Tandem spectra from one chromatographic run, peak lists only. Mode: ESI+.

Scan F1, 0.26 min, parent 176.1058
70.071; 100
86.065; 4
98.065; 6
113.074; 46
114.059; 6
116.073; 5
130.101; 7
159.078; 14

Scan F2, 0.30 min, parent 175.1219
70.071; 100
84.086; 11
98.066; 9
101.013; 4
113.075; 22
116.075; 15
130.099; 23
158.094; 6
159.080; 11
163.000; 4
175.122; 4

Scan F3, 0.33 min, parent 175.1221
70.071; 100
71.074; 6
72.086; 4
84.086; 13
84.964; 4
87.048; 4
98.066; 9
113.074; 16
116.074; 9
130.102; 17
131.007; 7
138.971; 4
159.081; 8

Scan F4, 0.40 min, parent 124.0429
78.039; 64
79.046; 11
80.055; 72
84.964; 15
96.049; 55
106.032; 5
124.042; 100

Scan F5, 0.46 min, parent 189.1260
70.070; 9
72.085; 18
82.070; 11
84.051; 9
84.085; 100
98.102; 5
110.028; 8
116.073; 14
117.049; 5
124.079; 7
128.071; 11
128.111; 5
130.090; 22
136.077; 6
159.019; 6

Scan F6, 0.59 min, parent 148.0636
67.063; 5
70.073; 4
84.050; 100
84.086; 95
85.050; 5
85.091; 15
86.999; 7
87.049; 5
91.056; 7
100.115; 9
102.058; 6
120.084; 6

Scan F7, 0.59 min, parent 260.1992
72.086; 5
84.049; 19
84.086; 100
85.089; 9
86.101; 40
110.074; 5
116.076; 6
122.099; 6
129.106; 11
130.054; 34
130.090; 27
132.103; 5
142.052; 8
143.122; 4
147.080; 14
147.118; 12
148.065; 6
168.106; 7
170.085; 11
178.095; 6
195.116; 31
196.117; 8
213.125; 18
234.956; 4
236.049; 7
243.173; 5
254.057; 5
255.059; 4

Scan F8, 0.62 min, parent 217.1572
70.071; 9
72.086; 9
74.065; 8
82.070; 6
84.049; 7
84.085; 100
85.089; 8
86.101; 23
95.063; 7
98.979; 9
101.013; 9
110.030; 6
110.074; 6
116.075; 11
119.025; 6
125.073; 6
129.086; 5
129.107; 20
130.088; 33
143.011; 5
147.118; 10
154.945; 10
189.005; 5
193.007; 8
200.136; 5
211.019; 6

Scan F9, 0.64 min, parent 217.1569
72.086; 21
84.049; 7
84.085; 100
84.964; 9
85.088; 6
86.101; 18
95.066; 5
110.029; 6
116.074; 8
125.077; 6
129.106; 14
130.091; 33
136.934; 7
137.052; 5
147.119; 10
149.014; 5
157.101; 5
171.002; 6
172.956; 5
189.006; 6
197.080; 5
211.015; 6

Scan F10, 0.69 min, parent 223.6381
70.072; 5
84.049; 13
84.086; 58
86.101; 26
96.085; 6
97.974; 5
98.980; 6
110.027; 5
116.054; 19
118.924; 5
119.051; 6
129.106; 21
130.070; 6
130.090; 44
132.085; 6
134.064; 27
135.066; 6
136.936; 10
137.048; 7
138.062; 6
144.049; 26
147.117; 19
156.977; 6
160.043; 7
162.058; 100
164.038; 6
174.989; 13
201.129; 7

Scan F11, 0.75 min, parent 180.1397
72.086; 30
77.044; 11
84.085; 100
86.102; 20
91.059; 45
94.067; 11
95.055; 20
97.973; 6
104.054; 9
107.053; 12
109.069; 6
113.966; 8
118.068; 8
119.053; 18
120.087; 8
122.065; 6
123.047; 23
130.090; 29
133.055; 17
136.078; 32
137.084; 6
144.081; 6
147.114; 8
150.059; 22
162.094; 6
163.094; 7
174.987; 10
176.981; 8

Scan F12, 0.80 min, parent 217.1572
70.070; 21
72.086; 100
74.065; 5
84.085; 38
86.101; 22
98.980; 6
110.073; 6
116.073; 31
120.086; 6
125.076; 8
129.106; 4
130.091; 7
144.103; 6
173.130; 4
193.008; 6
202.101; 4
211.015; 5

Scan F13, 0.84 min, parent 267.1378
84.048; 5
84.085; 11
86.102; 6
103.058; 16
104.062; 5
110.074; 13
120.048; 11
120.085; 100
121.087; 11
123.044; 6
129.106; 9
130.090; 8
135.033; 11
136.079; 6
137.049; 72
147.116; 5
150.059; 7
152.060; 60
153.044; 6

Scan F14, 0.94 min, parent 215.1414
70.071; 27
72.087; 46
84.086; 23
84.965; 25
86.102; 14
110.078; 10
110.979; 6
116.075; 100
120.083; 12
125.076; 9
129.107; 4
130.089; 8
174.991; 11

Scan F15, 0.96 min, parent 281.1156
84.048; 6
84.085; 23
86.102; 4
88.043; 5
102.059; 5
103.057; 9
107.055; 4
110.076; 6
120.084; 100
121.070; 5
121.087; 6
129.107; 6
130.090; 18
136.078; 7
141.108; 5
146.064; 6
147.117; 5
151.125; 25
219.187; 8
235.183; 58
236.184; 9

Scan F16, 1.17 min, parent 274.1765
70.068; 8
84.085; 18
86.101; 51
112.091; 5
120.085; 6
129.105; 8
130.090; 12
136.079; 9
147.115; 5
157.139; 18
173.125; 5
174.904; 5
198.933; 14
204.141; 5
216.941; 29
234.953; 100
235.953; 6
252.963; 22
258.147; 7

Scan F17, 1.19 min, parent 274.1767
70.070; 5
72.085; 8
84.085; 13
84.965; 6
86.102; 54
110.078; 9
129.104; 7
130.090; 21
136.078; 8
147.116; 8
157.138; 31
171.012; 5
175.123; 8
192.916; 6
198.932; 21
203.140; 7
216.944; 24
234.954; 100
235.952; 5
252.962; 23

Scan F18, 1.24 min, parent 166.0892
77.045; 5
84.964; 54
93.075; 6
95.055; 5
103.059; 100
105.049; 16
118.069; 4
120.084; 99
121.087; 6
124.086; 4
133.984; 8
142.986; 11

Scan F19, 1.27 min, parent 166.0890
79.055; 4
84.965; 39
91.059; 7
93.073; 5
102.974; 13
103.058; 60
105.048; 13
120.085; 100
133.984; 6
142.989; 7

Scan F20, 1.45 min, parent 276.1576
70.072; 4
86.103; 18
91.059; 7
107.053; 7
116.074; 8
119.054; 8
120.084; 5
129.105; 4
130.090; 9
134.066; 6
136.080; 33
143.121; 7
198.933; 19
213.924; 9
216.944; 27
234.954; 100
235.956; 5
236.952; 9
252.965; 27

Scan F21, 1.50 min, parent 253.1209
84.086; 11
86.100; 5
103.059; 5
110.074; 5
120.084; 30
130.089; 7
137.049; 7
166.089; 8
174.989; 6
175.118; 4
185.930; 5
198.930; 16
216.942; 28
234.953; 100
235.954; 14
236.949; 10

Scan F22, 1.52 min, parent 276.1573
84.049; 6
84.085; 7
84.964; 4
86.100; 20
91.058; 13
107.051; 7
116.074; 5
119.051; 13
120.086; 8
132.108; 7
136.078; 26
143.121; 7
147.117; 7
157.113; 5
189.124; 4
198.933; 16
211.929; 5
213.927; 6
216.944; 35
234.954; 100
235.952; 13
252.964; 34

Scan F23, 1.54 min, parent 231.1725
69.074; 6
70.070; 6
84.085; 12
84.965; 5
86.101; 100
110.075; 6
129.106; 4
142.070; 6
174.983; 4
198.931; 4
200.948; 9
212.923; 5

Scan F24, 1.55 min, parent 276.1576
84.049; 5
84.086; 7
86.101; 14
91.060; 5
100.079; 10
107.053; 7
110.074; 5
118.091; 8
120.086; 7
129.104; 6
130.066; 6
130.088; 8
132.104; 14
136.079; 24
143.121; 6
168.933; 4
170.968; 5
198.935; 21
212.921; 5
213.924; 6
216.945; 17
234.892; 4
234.953; 100
235.955; 9
236.951; 5
248.941; 6
252.962; 28
254.963; 4

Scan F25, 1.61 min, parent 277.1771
70.068; 5
84.085; 14
91.058; 19
100.080; 41
101.081; 7
116.075; 10
118.070; 5
118.090; 33
119.053; 11
120.084; 16
129.105; 6
130.069; 5
130.091; 7
136.079; 65
168.928; 9
169.935; 7
175.088; 5
185.936; 5
198.932; 18
204.946; 7
216.944; 16
234.954; 100
235.955; 13
236.953; 9
252.965; 30
253.968; 5
254.964; 5
258.144; 7

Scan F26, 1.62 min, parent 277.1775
70.071; 5
82.071; 7
84.087; 10
91.059; 5
100.080; 62
110.077; 6
116.073; 10
118.090; 39
119.051; 8
120.084; 6
129.107; 7
130.091; 5
136.079; 49
168.933; 4
169.932; 6
183.916; 7
186.939; 6
195.915; 5
198.934; 17
203.943; 7
213.925; 5
216.943; 28
234.954; 100
235.955; 12
236.948; 7
252.964; 13

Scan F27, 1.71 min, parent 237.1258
84.086; 13
103.060; 6
110.075; 6
120.084; 100
130.070; 7
130.089; 5
131.006; 4
131.052; 4
149.064; 5
166.088; 16
168.925; 6
169.936; 8
174.991; 4
180.919; 6
183.913; 8
185.931; 5
186.011; 4
186.937; 7
198.934; 12
201.923; 7
203.939; 7
216.944; 20
234.953; 70

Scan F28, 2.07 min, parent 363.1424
72.087; 8
84.085; 8
86.040; 19
86.101; 6
110.073; 7
111.059; 5
120.084; 6
129.104; 6
130.089; 5
136.078; 8
141.069; 5
150.059; 7
152.073; 6
162.057; 5
167.111; 12
168.112; 5
176.076; 5
232.108; 8
260.105; 47
261.105; 8
278.115; 34
304.095; 100
305.101; 8
319.194; 5
320.900; 8
337.210; 6

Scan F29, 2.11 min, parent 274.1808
70.070; 4
86.102; 15
103.058; 5
115.090; 7
121.067; 7
129.107; 4
130.088; 5
132.104; 11
147.117; 9
166.983; 11
198.933; 20
203.141; 8
203.939; 4
216.944; 19
234.953; 100
235.951; 13
252.961; 27
272.183; 5

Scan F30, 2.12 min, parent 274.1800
72.086; 4
84.085; 6
84.964; 6
86.101; 13
110.076; 5
116.071; 5
121.068; 7
129.105; 10
130.091; 6
130.128; 5
132.104; 6
159.093; 4
198.932; 11
216.944; 20
234.953; 100
235.956; 10
252.963; 15

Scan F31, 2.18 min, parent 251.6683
84.085; 19
86.103; 10
110.076; 12
120.084; 11
129.106; 14
130.089; 6
135.051; 5
136.081; 5
147.117; 6
163.040; 19
198.933; 36
199.023; 5
200.949; 5
216.943; 28
218.940; 5
234.954; 100
235.945; 5
236.955; 7

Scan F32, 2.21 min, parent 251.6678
84.086; 12
86.100; 7
110.075; 16
120.081; 6
129.105; 8
130.092; 13
135.049; 8
163.040; 7
172.976; 4
198.934; 22
216.943; 27
234.954; 100
235.961; 7

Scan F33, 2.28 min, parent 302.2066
70.072; 8
72.086; 37
74.066; 12
84.049; 11
84.085; 21
86.101; 100
100.079; 55
101.074; 9
102.095; 27
120.086; 11
123.122; 10
126.095; 6
129.106; 14
130.091; 9
132.107; 15
144.105; 7
145.101; 20
146.087; 10
185.167; 31
186.172; 7
189.124; 11
203.141; 17
212.922; 12
230.932; 8
240.075; 7
245.898; 7
248.943; 10
263.906; 17

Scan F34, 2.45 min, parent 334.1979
72.087; 8
74.066; 10
84.050; 10
84.086; 14
86.101; 34
102.059; 37
107.054; 10
110.075; 11
112.080; 12
113.075; 9
116.075; 7
129.107; 9
130.090; 100
132.105; 23
136.079; 9
147.117; 7
155.085; 14
157.101; 18
173.095; 30
175.111; 41
187.144; 7
197.132; 15
201.091; 10
203.105; 10
232.112; 11
233.152; 17
272.164; 8
291.013; 8

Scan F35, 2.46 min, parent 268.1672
70.070; 9
72.085; 6
84.049; 18
84.085; 29
86.102; 26
103.058; 21
107.053; 23
110.075; 23
112.091; 5
116.076; 5
119.054; 6
120.085; 100
121.089; 16
125.059; 6
129.070; 7
129.106; 25
130.090; 21
136.078; 20
137.063; 14
138.065; 5
147.115; 20
156.081; 14
158.094; 5
175.121; 6
201.047; 5
224.132; 5
245.034; 13
258.151; 6

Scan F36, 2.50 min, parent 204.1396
84.086; 38
86.101; 5
91.059; 9
93.074; 6
103.058; 42
105.048; 7
118.069; 15
119.077; 8
120.084; 100
121.086; 8
130.089; 15
132.045; 5
146.063; 7
174.985; 8
178.051; 9

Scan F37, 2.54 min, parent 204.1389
84.084; 27
86.101; 6
91.057; 6
93.075; 7
103.057; 41
105.048; 6
110.071; 4
118.069; 7
120.084; 100
121.089; 7
130.091; 15
132.083; 6
146.063; 9
174.988; 8

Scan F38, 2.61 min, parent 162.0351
79.059; 5
89.043; 28
91.058; 4
106.068; 6
107.052; 12
116.054; 100
117.061; 9
133.054; 9
134.063; 38
143.039; 5
144.048; 68
145.053; 10
146.066; 9
148.045; 5

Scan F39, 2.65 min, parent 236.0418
116.052; 9
134.064; 18
144.047; 25
146.064; 7
148.041; 5
162.058; 100
163.062; 10
174.025; 4
192.036; 11
202.021; 9
210.046; 9
220.029; 11
228.056; 7
233.987; 5

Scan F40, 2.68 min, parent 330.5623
144.048; 5
162.058; 100
163.061; 10
190.052; 5
192.036; 4
202.020; 9
208.063; 5
210.046; 8
220.030; 10
228.057; 4
238.041; 15
246.009; 9
254.035; 5
256.051; 11
264.020; 20
282.030; 36
283.033; 4
300.040; 5

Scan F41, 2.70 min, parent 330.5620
134.063; 4
144.048; 5
162.058; 100
163.061; 10
190.053; 5
192.036; 5
202.020; 9
208.063; 5
210.046; 8
220.030; 10
228.056; 5
238.040; 13
246.010; 8
254.035; 6
256.051; 11
264.020; 21
282.030; 36
300.040; 5

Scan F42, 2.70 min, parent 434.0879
162.058; 44
163.061; 5
190.052; 7
208.063; 10
230.044; 100
231.048; 6
246.010; 5
264.020; 11
282.031; 21

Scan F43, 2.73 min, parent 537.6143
162.058; 100
163.061; 11
190.052; 31
208.063; 50
209.066; 6
246.009; 9
264.020; 22
282.030; 44
283.033; 6
300.041; 6
453.061; 67
454.064; 17
471.071; 21
472.074; 5

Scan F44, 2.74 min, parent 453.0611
72.087; 6
86.101; 29
110.075; 6
120.086; 5
129.106; 8
130.089; 4
147.115; 5
162.058; 32
171.150; 7
190.054; 4
202.019; 10
208.062; 5
220.031; 10
228.055; 4
230.045; 8
230.077; 5
238.040; 13
244.168; 7
245.187; 32
246.011; 27
246.191; 6
256.050; 17
264.020; 55
265.023; 7
282.030; 100
283.035; 13
300.041; 17
453.060; 9

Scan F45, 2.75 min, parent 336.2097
70.070; 33
72.087; 41
84.049; 18
84.085; 32
86.101; 16
117.106; 14
120.084; 17
129.069; 17
129.106; 57
130.090; 56
138.094; 32
145.100; 14
147.116; 67
155.122; 28
162.059; 52
169.136; 13
171.116; 56
182.133; 26
183.116; 66
194.084; 20
199.110; 28
200.143; 38
211.109; 14
228.136; 30
230.152; 21
248.162; 100
249.167; 12
282.031; 22

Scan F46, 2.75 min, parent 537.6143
162.058; 100
163.061; 9
190.052; 33
208.062; 51
209.066; 8
236.041; 4
246.009; 8
264.019; 20
282.030; 44
283.034; 6
300.040; 7
453.061; 60
454.065; 14
471.071; 21
472.077; 5
473.269; 7

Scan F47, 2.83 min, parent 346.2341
70.070; 10
72.086; 23
84.085; 19
86.101; 100
98.029; 8
110.075; 16
120.084; 13
127.090; 14
129.105; 24
130.089; 28
136.079; 14
141.106; 14
147.115; 26
152.075; 8
155.121; 11
162.059; 10
171.153; 18
185.095; 11
186.127; 14
199.183; 17
201.125; 9
209.096; 9
215.141; 10
216.094; 8
233.154; 8
262.142; 31
300.013; 14
328.006; 14

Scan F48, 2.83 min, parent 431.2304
70.072; 27
72.086; 24
86.101; 49
102.059; 13
110.076; 33
116.073; 13
120.084; 100
129.105; 38
130.089; 22
136.079; 35
143.122; 19
147.117; 44
157.135; 15
162.057; 50
163.042; 23
169.100; 16
187.146; 20
212.105; 17
217.119; 18
219.151; 25
223.110; 17
229.159; 18
244.167; 29
269.125; 17
275.174; 25
282.027; 14
323.136; 16
389.217; 22

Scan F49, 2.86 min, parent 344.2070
70.071; 34
72.087; 40
84.086; 67
86.101; 100
110.075; 35
116.074; 26
127.091; 31
129.106; 75
130.091; 75
136.079; 31
141.106; 47
147.116; 76
152.074; 28
155.121; 17
157.138; 17
169.099; 24
171.118; 16
173.131; 25
183.118; 19
185.094; 29
186.127; 43
197.129; 18
201.128; 27
215.141; 20
244.130; 18
262.142; 67
300.013; 19
328.008; 21

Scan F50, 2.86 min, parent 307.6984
70.071; 64
72.085; 45
84.086; 57
86.101; 100
110.075; 38
116.073; 23
120.085; 48
127.090; 68
129.105; 89
130.090; 59
136.078; 23
147.115; 69
155.085; 45
173.132; 23
175.122; 73
183.117; 21
187.147; 89
201.127; 20
215.142; 19
221.170; 25
226.158; 24
244.169; 87
253.167; 33
255.147; 20
264.211; 21
272.173; 81
301.189; 86
305.157; 37

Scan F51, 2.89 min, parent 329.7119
70.071; 19
72.087; 26
84.085; 19
86.101; 100
102.060; 13
110.076; 22
116.075; 39
120.085; 89
129.106; 39
130.068; 15
130.091; 29
136.080; 31
143.122; 12
146.064; 12
147.116; 34
155.084; 14
162.058; 60
163.049; 25
173.095; 17
173.132; 15
185.167; 22
187.147; 27
201.092; 12
215.140; 16
243.138; 20
246.008; 11
264.019; 15
282.032; 32

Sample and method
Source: Mus musculus
Mass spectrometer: impact
Preparation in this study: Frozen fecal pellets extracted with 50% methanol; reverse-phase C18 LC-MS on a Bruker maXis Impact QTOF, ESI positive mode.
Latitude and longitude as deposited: 32.84 N, 117.26 W
Health: Chagas disease (infected)
Material: feces
Extract: 50% methanol
Time: day 64 post-infection
Infection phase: post
Method: LC-MS C18 positive ESI, maXis Impact
Treatment: Trypanosoma cruzi infection (CL+Luc)
Keywords: Chagas, fecal, Trypanosoma cruzi
